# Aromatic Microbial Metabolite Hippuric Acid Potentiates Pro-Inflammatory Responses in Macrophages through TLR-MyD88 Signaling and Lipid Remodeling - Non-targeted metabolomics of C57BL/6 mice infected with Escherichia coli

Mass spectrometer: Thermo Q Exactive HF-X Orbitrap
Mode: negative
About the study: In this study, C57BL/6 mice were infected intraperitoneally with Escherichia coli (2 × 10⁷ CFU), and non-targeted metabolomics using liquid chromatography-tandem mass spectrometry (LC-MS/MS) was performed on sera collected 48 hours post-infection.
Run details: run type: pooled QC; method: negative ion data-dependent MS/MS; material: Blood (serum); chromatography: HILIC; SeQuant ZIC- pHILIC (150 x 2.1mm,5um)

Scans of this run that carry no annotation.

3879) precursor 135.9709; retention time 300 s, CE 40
VS >60%: 109.9420, 135.9709
M 5-25%: 80.9649, 93.0287, 100.9257

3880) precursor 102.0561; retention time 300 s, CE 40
VS >60%: 73.0295, 102.0561
S 25-60%: 59.0251

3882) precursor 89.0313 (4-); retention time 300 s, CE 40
VS >60%: 102.4564, 103.6139, 133.4760, 208.7674, 304.2627

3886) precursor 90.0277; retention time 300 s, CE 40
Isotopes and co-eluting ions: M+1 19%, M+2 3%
VS >60%: 90.0278
W <5%: 59.9965

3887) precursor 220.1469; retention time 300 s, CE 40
VS >60%: 220.1472
S 25-60%: 205.1235
M 5-25%: 148.0530
W <5%: 113.9499, 115.9205, 121.8533, 125.9789, 192.1696

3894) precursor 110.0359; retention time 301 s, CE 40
VS >60%: 67.0303, 110.0362
S 25-60%: 55.0025

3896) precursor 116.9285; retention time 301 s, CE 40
VS >60%: 100.9259

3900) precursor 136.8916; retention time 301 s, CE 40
VS >60%: 136.8917
W <5%: 65.0014, 90.8682, 93.0344, 99.9257, 117.0164

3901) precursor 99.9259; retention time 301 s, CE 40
VS >60%: 99.9258
W <5%: 58.0296, 61.2556, 63.9494, 78.3396, 85.3778, 89.5136

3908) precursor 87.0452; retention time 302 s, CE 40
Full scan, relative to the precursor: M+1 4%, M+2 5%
VS >60%: 87.0451
W <5%: 61.4573

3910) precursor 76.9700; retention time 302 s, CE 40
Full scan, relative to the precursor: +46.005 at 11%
VS >60%: 76.9700
W <5%: 59.9670, 59.9850

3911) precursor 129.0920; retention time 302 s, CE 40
VS >60%: 129.0926
M 5-25%: 56.5001, 70.7730, 78.7478, 78.8604, 103.4774, 106.3913, 115.3604

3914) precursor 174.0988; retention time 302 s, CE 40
VS >60%: 156.0755, 174.0990
S 25-60%: 75.0128
M 5-25%: 84.0088, 111.0821, 123.8960, 155.9474, 156.9445

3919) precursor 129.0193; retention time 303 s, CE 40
VS >60%: 57.0342, 106.0750

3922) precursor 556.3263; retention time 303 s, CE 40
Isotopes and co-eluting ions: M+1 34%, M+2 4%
VS >60%: 226.0953, 304.2471
S 25-60%: 96.9510, 329.1076

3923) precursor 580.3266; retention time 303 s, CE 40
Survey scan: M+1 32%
VS >60%: 227.0222, 304.2601
S 25-60%: 78.9999, 408.0467, 516.6293

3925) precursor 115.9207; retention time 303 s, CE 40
VS >60%: 99.9258, 115.9207
M 5-25%: 74.0246

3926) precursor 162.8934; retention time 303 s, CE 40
VS >60%: 162.8935
S 25-60%: 116.9208
M 5-25%: 133.0661, 145.8903
W <5%: 147.0813

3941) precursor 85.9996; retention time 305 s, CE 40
VS >60%: 85.9997
W <5%: 60.6258, 67.5954

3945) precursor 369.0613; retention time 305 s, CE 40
VS >60%: 124.9912
S 25-60%: 256.9576
M 5-25%: 94.9803, 126.9299, 143.0281, 211.2640, 219.9427, 230.9645

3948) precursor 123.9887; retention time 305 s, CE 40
VS >60%: 50.8862, 62.9641, 70.5304, 73.2944, 91.4824, 114.1434

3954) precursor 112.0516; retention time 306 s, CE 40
VS >60%: 112.0516
W <5%: 69.5659, 72.4017, 73.1833, 74.4734, 77.1845, 79.9576, 103.4583

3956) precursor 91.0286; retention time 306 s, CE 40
VS >60%: 74.9907
M 5-25%: 59.0136, 59.9671
W <5%: 91.0287

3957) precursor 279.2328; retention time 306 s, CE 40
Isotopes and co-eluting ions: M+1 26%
VS >60%: 279.2332
M 5-25%: 96.9601, 128.0355
W <5%: 57.0116, 57.9707, 113.0410, 176.8695, 272.2109

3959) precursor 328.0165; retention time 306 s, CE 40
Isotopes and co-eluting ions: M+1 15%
VS >60%: 116.9285
W <5%: 99.9258, 128.0353, 166.0553, 304.2510

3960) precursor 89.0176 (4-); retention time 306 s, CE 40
VS >60%: 53.3481, 57.3649, 71.0137, 87.0091, 107.1967, 127.2628, 168.9415

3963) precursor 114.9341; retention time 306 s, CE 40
VS >60%: 114.9341
S 25-60%: 97.9314
W <5%: 71.0499, 75.9857

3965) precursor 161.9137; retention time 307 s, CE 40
VS >60%: 115.9207
M 5-25%: 161.9137

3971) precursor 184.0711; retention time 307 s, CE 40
VS >60%: 140.0817
S 25-60%: 184.0710
M 5-25%: 121.0374, 156.9364

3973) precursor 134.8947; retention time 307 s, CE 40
VS >60%: 134.8947
S 25-60%: 92.0254
M 5-25%: 99.9258
W <5%: 73.8754, 123.9213
